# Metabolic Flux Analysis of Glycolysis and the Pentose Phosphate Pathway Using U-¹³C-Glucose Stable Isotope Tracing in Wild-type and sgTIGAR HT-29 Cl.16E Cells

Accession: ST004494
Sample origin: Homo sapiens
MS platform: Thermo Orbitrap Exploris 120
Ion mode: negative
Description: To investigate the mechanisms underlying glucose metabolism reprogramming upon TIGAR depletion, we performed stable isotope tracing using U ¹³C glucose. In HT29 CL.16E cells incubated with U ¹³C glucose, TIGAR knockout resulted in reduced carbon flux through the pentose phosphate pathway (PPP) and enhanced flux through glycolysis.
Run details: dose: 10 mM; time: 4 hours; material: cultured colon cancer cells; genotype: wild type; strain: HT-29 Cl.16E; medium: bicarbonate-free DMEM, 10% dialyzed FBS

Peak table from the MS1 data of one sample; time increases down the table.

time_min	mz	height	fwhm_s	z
5.13	631.067	2.2e5	3	-
5.13	555.072	2.0e5	3	1
5.13	167.997	1.9e5	2	-
5.13	92.034	1.8e5	8	-
5.13	1007.165	1.8e5	2	-
5.13	568.205	8.7e5	3	1
5.13	202.079	8.3e5	3	1
5.13	203.087	4.8e5	2	-
5.13	697.096	3.8e5	3	-
5.13	556.165	3.1e5	3	1
5.13	271.473	3.0e5	23	-
5.13	272.007	2.8e5	4	-
5.13	688.207	2.2e5	2	1
5.13	442.017	3.2e5	21	1
5.13	443.141	2.1e5	3	1
5.13	324.094	2.0e5	2	-
5.13	580.165	1.8e5	2	-
5.14	140.012	1.7e6	2	-
5.14	607.184	9.3e5	2	1
5.14	400.037	2.8e5	4	1
5.14	318.034	1.8e5	4	-
5.14	521.983	8.9e5	27	-
5.14	416.145	5.7e5	2	-
5.14	239.040	4.1e5	2	1
5.15	217.003	4.8e5	60	1
5.15	142.020	2.1e5	13	-
5.16	116.929	9.7e5	6	-
5.16	143.991	6.5e5	2	-
5.17	574.994	2.0e5	5	-
5.18	410.987	3.0e5	5	1
5.18	543.966	2.8e5	22	-
5.18	203.023	2.4e5	20	-
5.18	492.991	1.8e5	5	1
5.19	223.020	4.0e5	6	-
5.19	345.015	1.8e5	5	-
5.19	305.023	5.7e5	5	1
5.20	143.991	7.3e5	4	-
5.20	387.026	4.5e5	5	-
5.20	469.029	2.4e5	5	1
5.20	195.906	1.9e5	10	-
5.20	551.032	1.9e5	5	-
5.21	194.906	1.2e6	3	-
5.21	447.034	2.3e5	6	-
5.21	201.026	1.6e6	7	-
5.21	116.973	3.1e5	6	-
5.23	216.981	2.1e5	3	-
5.23	119.947	1.8e5	7	-
5.24	201.025	1.5e6	2	-
5.24	346.056	1.3e6	3	1
5.24	351.073	7.4e5	3	1
5.24	432.043	7.2e5	4	1
5.24	596.050	2.2e5	5	-
5.25	350.040	1.2e6	4	1
5.25	657.125	6.8e5	2	1
5.25	679.106	5.6e5	3	1
5.25	133.014	4.2e5	6	-
5.25	267.072	3.7e5	3	1
5.25	681.114	3.3e5	2	1
5.25	344.032	3.2e5	2	1
5.25	406.002	2.9e5	2	-
5.25	177.034	2.8e5	2	-
5.25	701.088	2.8e5	3	1
5.25	276.102	2.5e5	2	1
5.25	703.096	1.8e5	2	1
5.25	410.062	1.8e5	3	1
5.25	201.026	1.6e6	6	-
5.25	288.066	1.2e6	2	1
5.25	311.093	1.1e6	2	1
5.25	635.142	1.0e6	2	1
5.25	254.078	7.5e5	2	1
5.25	310.079	5.5e5	2	1
5.25	637.150	5.4e5	2	1
5.25	307.075	4.8e5	2	-
5.25	168.989	4.0e5	8	-
5.25	659.132	3.7e5	2	1
5.25	143.046	3.6e5	2	-
5.25	160.007	3.1e5	2	-
5.25	332.072	2.8e5	2	1
5.25	639.157	2.3e5	2	1
5.25	366.014	2.2e5	4	-
5.25	413.036	1.8e5	4	-
5.26	78.959	1.1e6	1	-
5.26	112.052	4.8e5	9	-
5.26	203.087	3.3e5	2	-
5.26	110.985	2.2e5	3	-
5.26	382.122	6.2e5	2	1
5.26	352.047	3.1e5	4	-
5.27	194.906	1.0e6	4	-
5.27	448.017	2.1e5	4	1
5.27	161.046	1.1e6	2	1
5.27	664.118	8.4e5	2	1
5.27	514.047	4.0e5	5	-
5.27	99.045	3.4e5	2	-
5.27	669.134	5.2e5	2	1
5.28	116.929	7.8e5	4	-
5.29	130.087	2.6e5	10	-
5.30	143.991	4.9e5	3	-
5.30	116.973	2.6e5	3	-
5.31	321.130	3.7e5	4	1
5.32	644.039	4.3e5	2	1
5.32	724.076	2.6e5	2	1
5.32	572.069	1.8e5	2	-
5.32	684.084	9.4e5	2	1
5.32	116.929	5.7e5	5	-
5.32	649.056	2.9e5	2	1
5.33	562.036	8.6e5	2	1
5.33	744.106	5.9e5	2	1
5.33	689.101	5.8e5	2	1
5.33	567.053	5.2e5	2	1
5.33	749.122	3.3e5	2	1
5.33	193.026	3.0e5	1	-
5.33	694.117	2.0e5	2	1
5.33	672.135	1.5e6	3	1
5.33	133.014	1.2e6	1	-
5.33	231.023	7.3e5	1	-
5.33	544.067	3.8e5	3	-
5.33	73.567	3.6e5	2	-
5.33	233.030	3.4e5	1	-
5.33	549.084	3.2e5	3	-
5.33	74.125	2.1e5	2	-
5.33	671.132	2.1e5	2	-
5.34	134.047	4.7e5	8	-
5.34	195.033	4.0e5	1	-
5.34	322.090	2.4e5	2	-
5.34	548.081	2.4e5	3	-
5.34	250.031	2.4e5	2	-
5.34	165.040	1.9e5	6	-
5.34	100.934	1.6e6	1	-
5.34	183.971	1.6e6	1	1
5.34	133.052	6.4e5	2	-
5.34	185.977	6.0e5	1	-
5.34	196.036	4.9e5	1	-
5.34	666.115	3.2e5	2	-
5.34	835.150	2.9e5	2	-
5.34	197.040	2.8e5	1	-
5.35	231.099	7.7e5	2	-
5.35	200.986	7.3e5	1	-
5.35	314.119	5.9e5	2	-
5.35	858.135	4.0e5	2	1
5.35	308.099	3.6e5	2	-
5.35	316.126	3.1e5	2	-
5.35	114.019	2.7e5	2	-
5.35	669.124	2.5e5	2	1
5.35	136.024	2.1e5	6	-
5.35	863.152	1.8e5	2	1
5.35	840.167	1.8e5	2	-
5.35	311.093	1.8e5	3	-
5.35	831.137	1.2e6	2	1
5.35	195.033	9.5e5	2	-
5.35	836.154	7.7e5	2	1
5.35	245.971	7.5e5	3	-
5.35	195.051	6.0e5	4	-
5.35	809.155	5.9e5	2	1
5.35	853.119	5.9e5	2	1
5.35	309.087	5.2e5	2	-
5.35	186.981	4.9e5	2	-
5.35	421.158	4.3e5	2	-
5.35	814.172	4.1e5	2	-
5.35	247.978	4.0e5	3	-
5.35	227.961	3.5e5	2	-
5.35	139.981	2.5e5	2	-
5.35	167.967	2.3e5	3	-
5.35	194.997	2.2e5	3	-
5.35	819.188	2.0e5	2	-
5.35	1029.177	1.9e5	1	-
5.35	816.178	1.9e5	2	-
5.35	298.130	1.8e5	1	-
5.35	249.984	1.8e5	2	-
5.35	843.177	1.8e5	2	-
5.36	100.934	2.0e6	2	-
5.36	170.035	1.0e6	2	-
5.36	342.080	6.4e5	2	-
5.36	363.058	6.0e5	2	-
5.36	323.108	3.9e5	2	-
5.36	343.083	3.4e5	2	-
5.36	203.082	3.2e5	1	-
5.36	187.984	2.9e5	2	-
5.36	265.148	2.8e5	4	-
5.36	530.087	2.7e5	2	-
5.36	171.038	2.7e5	3	-
5.36	841.170	2.7e5	2	-
5.36	857.132	2.4e5	2	-
5.36	116.026	2.3e5	3	-
5.36	382.121	2.2e5	2	-
5.36	533.097	1.8e5	2	-
5.36	337.063	1.7e6	2	1
5.36	318.091	1.5e6	2	-
5.36	339.070	1.5e6	2	-
5.36	320.098	1.3e6	2	-
5.36	321.101	9.3e5	2	-
5.36	322.105	7.0e5	2	-
5.36	147.043	6.8e5	2	-
5.36	129.019	4.7e5	4	-
5.36	165.960	4.5e5	2	-
5.36	364.062	3.8e5	2	-
5.36	87.009	3.5e5	5	-
5.36	353.037	3.2e5	1	-
5.36	85.029	3.1e5	5	-
5.36	532.093	3.0e5	2	-
5.36	375.019	2.8e5	2	-
5.36	184.971	2.7e5	2	-
5.36	451.096	2.7e5	2	-
5.36	355.043	2.6e5	2	-
5.36	528.080	2.4e5	2	-
5.36	316.061	2.0e5	3	-
5.36	156.996	1.8e5	2	-
5.36	277.997	1.8e5	1	-
5.36	168.028	1.8e6	3	1
5.36	203.087	1.3e6	4	-
5.36	201.071	1.1e6	5	1
5.36	341.076	1.0e6	2	-
5.36	359.045	8.6e5	2	-
5.36	361.052	8.4e5	2	1
5.36	340.073	6.3e5	2	-
5.36	197.040	4.9e5	3	-
5.36	172.041	3.3e5	3	-
5.36	331.055	3.0e5	1	-
5.36	377.025	2.7e5	2	-
5.36	357.050	2.4e5	2	-
5.36	365.065	2.0e5	2	-
5.36	189.004	1.8e5	4	-
5.37	117.010	1.6e6	1	-
5.37	330.077	8.1e5	2	-
5.37	379.136	4.4e5	3	-
5.37	632.204	3.9e5	2	-
5.37	175.016	2.7e5	5	-
5.37	332.083	2.6e5	2	-
5.37	333.062	2.3e5	2	-
5.37	344.086	2.1e5	2	-
5.37	286.087	1.8e5	2	-
5.37	606.788	1.8e5	3	-
5.37	305.079	1.4e6	2	-
5.37	304.075	1.2e6	2	-
5.37	204.051	6.7e5	1	-
5.37	223.084	3.7e5	2	-
5.37	74.025	3.6e5	4	-
5.37	655.281	3.0e5	2	-
5.37	99.926	2.6e5	3	-
5.37	442.072	2.6e5	2	-
5.37	239.077	2.5e5	3	-
5.37	207.061	2.3e5	2	-
5.37	240.099	1.9e5	2	-
5.38	116.026	1.3e6	2	-
5.38	221.077	1.1e6	2	-
5.38	112.012	9.7e5	5	-
5.38	325.054	9.1e5	2	-
5.38	323.047	8.8e5	2	1
5.38	113.016	8.6e5	5	-
5.38	119.017	8.1e5	1	-
5.38	306.082	7.0e5	2	-
5.38	72.017	6.6e5	2	-
5.38	192.023	6.0e5	5	-
5.38	347.036	5.0e5	2	-
5.38	345.029	4.9e5	2	-
5.38	218.067	4.3e5	2	-
5.38	72.009	4.2e5	3	-
5.38	307.085	3.9e5	1	-
5.38	326.057	3.8e5	2	-
5.38	349.043	3.7e5	2	-
5.38	810.125	3.1e5	3	-
5.38	348.039	2.7e5	2	-
5.38	350.046	2.7e5	2	-
5.38	158.939	2.4e5	6	-
5.38	154.999	2.3e5	2	-
5.38	308.089	2.2e5	2	-
5.38	70.030	2.2e5	1	-
5.38	328.064	2.1e5	2	-
5.38	93.009	1.8e5	54	-
5.38	196.036	8.5e5	4	-
5.38	117.030	8.1e5	2	-
5.38	404.559	8.0e5	2	2
5.38	74.024	4.8e5	2	-
5.38	92.034	3.8e5	8	-
5.38	327.061	3.7e5	2	-
5.38	428.058	2.7e5	1	-
5.38	281.249	2.2e5	36	-
5.38	372.963	2.1e5	3	-
5.39	173.009	1.6e6	2	1
5.39	291.063	2.0e6	3	-
5.39	292.067	1.4e6	3	-
5.39	73.021	8.6e5	3	-
5.39	125.965	4.9e5	2	-
5.39	313.045	4.3e5	2	-
5.39	403.556	3.1e5	4	-
5.39	315.052	2.5e5	2	-
5.39	248.969	2.0e5	2	-
5.39	407.067	1.9e5	3	-
5.39	646.069	1.8e5	1	1
5.40	309.032	1.0e6	2	1
5.40	311.038	9.6e5	2	-
5.40	115.921	9.0e5	3	-
5.40	195.033	8.6e5	3	-
5.40	312.042	6.7e5	2	-
5.40	335.027	4.7e5	2	-
5.40	194.030	4.5e5	5	-
5.40	126.969	3.5e5	3	-
5.40	488.040	3.4e5	2	-
5.40	314.048	3.1e5	2	-
5.40	336.030	2.8e5	2	-
5.40	346.988	2.8e5	2	-
5.40	174.988	2.2e5	4	-
5.40	492.053	2.2e5	1	-
5.40	100.934	1.5e6	2	-
5.40	265.033	1.1e6	3	-
5.40	331.014	1.0e6	3	1
5.40	333.020	9.0e5	3	-
5.40	293.070	8.4e5	3	-
5.40	334.024	7.8e5	2	-
5.40	284.054	4.2e5	2	-
5.40	132.034	3.6e5	2	-
5.40	99.926	3.3e5	3	-
5.40	486.033	3.1e5	2	1
5.40	490.046	2.9e5	2	-
5.40	294.993	2.7e5	2	-
5.40	231.955	2.6e5	3	-
5.40	84.939	2.4e5	3	-
5.40	348.994	2.4e5	2	-
5.40	145.983	2.3e5	2	-
5.40	337.034	2.3e5	2	-
5.40	489.043	2.2e5	2	-
5.41	143.976	5.0e5	3	-
5.41	168.989	4.2e5	4	-
5.41	144.979	2.8e5	3	-
5.41	491.050	2.5e5	2	-
5.41	127.972	2.1e5	2	-
5.41	645.066	1.9e5	2	-
5.41	303.024	1.8e5	2	-
5.41	272.054	2.8e5	3	-
5.41	307.115	1.4e6	3	1
5.42	154.012	3.6e5	4	-
5.42	231.062	2.4e5	2	-
5.42	263.080	1.8e5	2	1
5.43	217.008	8.7e5	2	1
5.43	148.053	8.2e5	2	-
5.43	644.245	6.2e5	3	1
5.43	236.015	4.7e5	5	-
5.43	280.104	4.4e5	2	1
5.43	219.015	4.3e5	2	-
5.43	233.069	2.9e5	2	-
5.43	238.022	2.1e5	5	-
5.43	647.255	5.4e5	3	-
5.43	357.104	4.9e5	3	1
5.43	632.204	3.8e5	3	1
5.43	220.018	2.5e5	3	-
5.44	323.029	4.2e5	3	1
5.44	328.045	4.0e5	2	1
5.44	318.018	1.8e5	6	-
5.45	146.966	1.3e6	2	-
5.45	310.077	4.3e5	2	1
5.45	154.062	4.6e5	7	1
5.47	243.062	3.3e5	2	-
5.47	194.906	1.4e6	9	-
5.47	199.056	4.0e5	3	-
5.47	257.078	2.6e5	2	1
5.48	284.033	2.1e5	3	-
5.48	92.034	1.8e5	7	-
5.49	116.929	8.4e5	6	-
5.50	334.126	7.7e5	3	1
5.51	188.056	2.4e5	2	1
5.52	146.966	2.0e6	7	-
5.52	387.026	2.4e5	6	1
5.53	116.973	2.5e5	8	-
5.54	143.991	5.8e5	7	-
5.54	154.947	1.8e5	8	-
5.54	174.041	1.3e6	2	1
5.54	73.030	1.0e6	1	-
5.54	305.023	3.4e5	7	1
5.54	223.020	2.4e5	7	-
5.54	272.883	1.9e5	9	-
5.54	117.019	1.8e6	1	-
5.54	75.036	2.3e5	1	-
5.55	78.959	3.0e5	4	-
5.56	239.115	2.3e5	3	1
5.56	221.004	1.8e5	2	-
5.57	75.036	1.4e6	2	-
5.57	74.033	1.1e6	2	-
5.57	121.033	9.5e5	2	-
5.57	99.009	8.0e5	2	1
5.57	101.015	2.6e5	2	-
5.57	120.029	1.6e6	2	-
5.57	76.040	6.6e5	2	-
5.57	132.030	4.0e5	2	-
5.58	258.038	1.1e6	2	1
5.58	171.006	5.9e5	2	-
5.58	343.091	5.8e5	1	1
5.58	174.016	4.0e5	2	-
5.58	216.945	3.0e5	1	-
5.58	352.057	1.9e5	3	-
5.58	193.026	1.3e6	2	1
5.58	134.895	7.8e5	5	-
5.58	196.036	3.1e5	3	-
5.58	273.942	3.0e5	1	-
5.58	113.016	2.9e5	2	-
5.58	243.028	2.5e5	1	-
5.58	136.892	2.4e5	4	-
5.58	197.040	1.9e5	2	-
5.59	634.578	5.2e5	2	-
5.59	168.989	4.7e5	33	-
5.59	631.066	2.7e5	3	2
5.59	283.264	2.7e5	21	-
